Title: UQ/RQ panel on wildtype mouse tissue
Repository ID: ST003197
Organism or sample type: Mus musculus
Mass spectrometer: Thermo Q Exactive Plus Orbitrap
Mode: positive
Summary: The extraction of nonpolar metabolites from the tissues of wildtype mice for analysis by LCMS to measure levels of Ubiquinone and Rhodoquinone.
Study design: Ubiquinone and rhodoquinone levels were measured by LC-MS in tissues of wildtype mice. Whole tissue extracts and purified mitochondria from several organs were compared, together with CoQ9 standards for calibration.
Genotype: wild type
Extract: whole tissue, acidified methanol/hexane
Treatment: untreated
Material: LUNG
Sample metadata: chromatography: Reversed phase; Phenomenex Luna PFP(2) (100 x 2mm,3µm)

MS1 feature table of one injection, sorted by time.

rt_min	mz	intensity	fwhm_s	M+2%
5.84	814.652	2.7e4	8	-
5.84	622.402	2.7e4	9	-
5.84	934.678	2.6e4	9	-
5.84	877.728	2.3e4	8	-
5.84	707.476	1.8e4	51	-
5.84	856.662	1.8e4	4	-
5.84	843.684	1.7e4	7	-
5.85	851.721	1.8e4	7	-
5.85	660.668	1.6e4	7	-
5.86	903.748	2.7e4	6	-
5.86	731.408	2.3e4	17	-
5.86	678.685	1.7e4	9	-
5.86	830.646	1.5e4	9	-
5.87	797.676	3.0e4	5	-
5.87	792.715	2.1e4	6	-
5.87	723.504	1.7e4	15	-
5.88	665.461	3.9e4	192	-
5.88	857.660	2.8e4	69	-
5.88	858.669	2.7e4	13	-
5.88	959.699	2.0e4	18	-
5.88	800.568	1.5e4	5	-
5.88	993.675	1.5e4	11	-
5.89	853.751	2.3e4	8	-
5.89	774.569	1.8e4	142	-
5.89	861.613	1.6e4	4	-
5.89	749.534	1.5e4	115	-
5.90	614.485	1.7e4	15	-
5.90	777.564	1.5e4	4	-
5.91	801.603	2.5e4	68	-
5.91	951.677	2.1e4	3	-
5.91	873.774	2.0e4	7	-
5.91	780.572	1.6e4	28	-
5.91	890.781	1.5e4	4	-
5.91	829.617	1.5e4	3	-
5.92	908.673	2.7e4	6	-
5.92	787.617	2.5e4	6	-
5.92	766.532	2.3e4	4	-
5.92	792.555	2.3e4	36	-
5.92	748.540	2.0e4	59	-
5.92	856.651	1.8e4	9	-
5.92	751.519	1.8e4	17	-
5.92	635.452	1.7e4	15	-
5.92	873.753	1.6e4	10	-
5.94	747.526	1.8e4	10	-
5.94	949.643	1.5e4	7	-
5.95	802.592	1.7e4	22	-
5.95	800.551	1.5e4	7	-
5.96	774.431	3.3e4	9	-
5.96	931.675	2.1e4	4	-
5.96	842.691	2.0e4	5	-
5.96	929.710	2.0e4	12	-
5.96	855.637	1.8e4	26	-
5.96	721.494	1.6e4	28	-
5.96	716.553	1.6e4	18	-
5.96	633.449	1.5e4	20	-
5.97	771.650	2.9e4	8	-
5.97	924.793	2.7e4	20	-
5.97	941.730	2.6e4	14	-
5.97	679.463	2.3e4	6	-
5.97	657.501	1.6e4	6	-
5.97	796.544	1.6e4	13	-
5.97	733.547	1.5e4	25	-
5.97	787.598	1.5e4	5	-
5.98	882.658	2.5e4	4	-
5.98	970.726	1.9e4	15	-
5.98	859.686	1.9e4	4	-
5.98	802.605	1.6e4	14	-
5.99	945.713	2.0e4	20	-
6.01	922.772	4.2e4	6	-
6.01	753.558	1.5e4	4	-
6.02	837.581	1.6e4	25	-
6.04	774.448	3.5e4	4	-
6.04	693.469	2.3e4	4	-
6.04	861.490	2.3e4	38	-
6.04	777.572	1.8e4	7	-
6.04	813.620	1.7e4	6	-
6.04	930.717	1.7e4	14	-
6.04	633.647	1.5e4	6	-
6.04	950.658	1.5e4	13	-
6.05	744.572	1.5e4	43	-
6.06	613.610	4.0e4	6	-
6.06	892.678	3.0e4	26	-
6.06	737.553	2.8e4	14	-
6.06	677.478	2.1e4	19	-
6.06	866.690	2.0e4	4	-
6.06	818.473	1.9e4	16	-
6.06	799.578	1.8e4	17	-
6.06	967.650	1.8e4	6	-
6.06	906.672	1.6e4	4	-
6.06	788.609	1.6e4	8	-
6.06	810.545	1.5e4	6	-
6.07	701.401	2.8e4	58	-
6.07	757.449	2.2e4	58	-
6.09	626.582	2.4e4	30	-
6.10	679.478	2.6e4	6	-
6.10	648.462	1.5e4	10	-
6.11	654.609	2.9e4	38	-
6.11	737.543	2.6e4	9	-
6.11	642.599	1.8e4	7	-
6.12	949.649	1.9e4	6	-
